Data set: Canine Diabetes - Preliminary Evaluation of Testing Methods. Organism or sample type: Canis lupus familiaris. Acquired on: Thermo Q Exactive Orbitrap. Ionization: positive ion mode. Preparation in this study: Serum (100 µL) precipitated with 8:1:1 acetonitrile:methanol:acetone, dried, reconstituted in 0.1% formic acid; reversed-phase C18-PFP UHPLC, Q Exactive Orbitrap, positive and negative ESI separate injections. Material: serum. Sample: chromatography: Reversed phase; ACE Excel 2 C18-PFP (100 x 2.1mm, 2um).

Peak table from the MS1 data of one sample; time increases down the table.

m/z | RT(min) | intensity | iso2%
550.4052 | 12.80 | 2.0e5 | -
516.3051 | 12.81 | 6.6e5 | -
89.0081 | 12.81 | 4.2e5 | -
89.0081 | 12.82 | 4.6e5 | -
192.1035 | 12.82 | 4.2e5 | -
227.1999 | 12.85 | 1.8e5 | -
110.9893 | 12.85 | 1.8e5 | -
89.5066 | 12.86 | 1.2e6 | -
478.2918 | 12.88 | 1.4e6 | 5
528.3915 | 12.88 | 1.8e5 | -
258.6226 | 12.88 | 1.7e5 | -
181.9878 | 12.88 | 3.2e5 | -
455.3444 | 12.88 | 1.8e5 | -
199.1688 | 12.88 | 1.8e5 | -
70.0124 | 12.88 | 2.4e5 | -
92.5031 | 12.89 | 1.8e5 | -
91.0084 | 12.89 | 2.3e5 | -
89.0081 | 12.89 | 4.3e5 | -
294.2630 | 12.89 | 2.3e5 | -
251.1634 | 12.89 | 2.2e5 | -
299.2184 | 12.89 | 1.8e5 | -
277.2365 | 12.90 | 1.7e5 | -
110.9895 | 12.90 | 1.8e5 | -
279.6091 | 12.91 | 2.5e5 | -
270.6227 | 12.91 | 3.0e5 | -
526.2918 | 12.92 | 1.2e6 | 7
282.6227 | 12.93 | 2.2e5 | -
116.5240 | 12.93 | 2.4e5 | -
89.5066 | 12.93 | 1.3e6 | -
100.5100 | 12.93 | 6.8e5 | -
89.0081 | 12.93 | 4.8e5 | -
228.1237 | 12.95 | 5.2e5 | -
281.2467 | 12.95 | 7.6e5 | -
219.1374 | 12.95 | 6.2e5 | -
317.2676 | 12.95 | 5.6e5 | -
255.1924 | 12.95 | 3.1e5 | -
339.2496 | 12.95 | 2.8e5 | -
229.1213 | 12.95 | 2.1e5 | -
89.0081 | 12.96 | 4.3e5 | -
185.1531 | 12.96 | 2.9e5 | -
233.2104 | 12.96 | 2.7e5 | -
484.3841 | 12.96 | 2.0e5 | -
89.5066 | 12.96 | 1.2e6 | -
287.1340 | 12.97 | 2.4e5 | -
287.6326 | 12.97 | 6.7e5 | -
184.0732 | 12.97 | 2.0e5 | -
289.6302 | 12.98 | 5.7e5 | -
89.5066 | 12.98 | 1.2e6 | -
301.6302 | 12.98 | 4.2e5 | -
566.3204 | 12.99 | 1.0e6 | -
291.6461 | 12.99 | 1.2e6 | -
300.6324 | 12.99 | 1.1e6 | -
746.4824 | 12.99 | 8.6e5 | 17
312.6323 | 12.99 | 2.5e5 | -
233.1893 | 12.99 | 4.1e5 | -
299.6325 | 12.99 | 4.0e5 | -
303.6459 | 13.00 | 2.7e5 | -
590.3205 | 13.00 | 2.1e5 | -
250.1179 | 13.01 | 4.5e5 | -
440.3572 | 13.01 | 2.9e5 | -
89.0081 | 13.02 | 4.6e5 | -
267.6090 | 13.03 | 7.7e5 | -
268.6065 | 13.03 | 3.2e5 | -
500.2736 | 13.03 | 3.1e5 | -
259.1895 | 13.03 | 2.3e5 | -
259.1245 | 13.03 | 2.2e5 | -
291.6091 | 13.03 | 2.0e5 | -
266.6089 | 13.04 | 3.8e5 | -
258.6227 | 13.04 | 8.1e5 | -
270.6226 | 13.04 | 5.4e5 | -
279.6091 | 13.04 | 4.8e5 | -
280.6067 | 13.04 | 2.1e5 | -
482.3231 | 13.05 | 9.9e5 | 4
89.0081 | 13.05 | 4.4e5 | -
396.3309 | 13.05 | 4.0e5 | -
282.6226 | 13.05 | 2.7e5 | -
91.0084 | 13.05 | 2.2e5 | -
278.6089 | 13.05 | 2.4e5 | -
197.1895 | 13.05 | 1.9e5 | -
89.5066 | 13.05 | 1.3e6 | -
89.0081 | 13.06 | 4.5e5 | -
91.5044 | 13.06 | 1.2e6 | -
111.0510 | 13.06 | 1.9e5 | -
70.0124 | 13.07 | 1.8e5 | -
209.1530 | 13.08 | 8.1e5 | -
104.1068 | 13.09 | 7.4e5 | -
352.3050 | 13.09 | 4.7e5 | -
590.3204 | 13.09 | 3.2e5 | 5
335.2778 | 13.09 | 2.1e5 | -
303.6459 | 13.10 | 4.9e5 | -
357.2599 | 13.10 | 1.7e5 | -
311.6325 | 13.10 | 2.5e5 | -
312.6323 | 13.10 | 6.0e5 | -
313.6299 | 13.11 | 2.3e5 | -
566.3202 | 13.11 | 1.2e6 | -
301.6302 | 13.11 | 9.6e5 | -
299.6325 | 13.11 | 9.2e5 | -
299.1338 | 13.11 | 4.0e5 | -
572.2987 | 13.11 | 1.9e5 | -
84.0574 | 13.11 | 1.9e5 | -
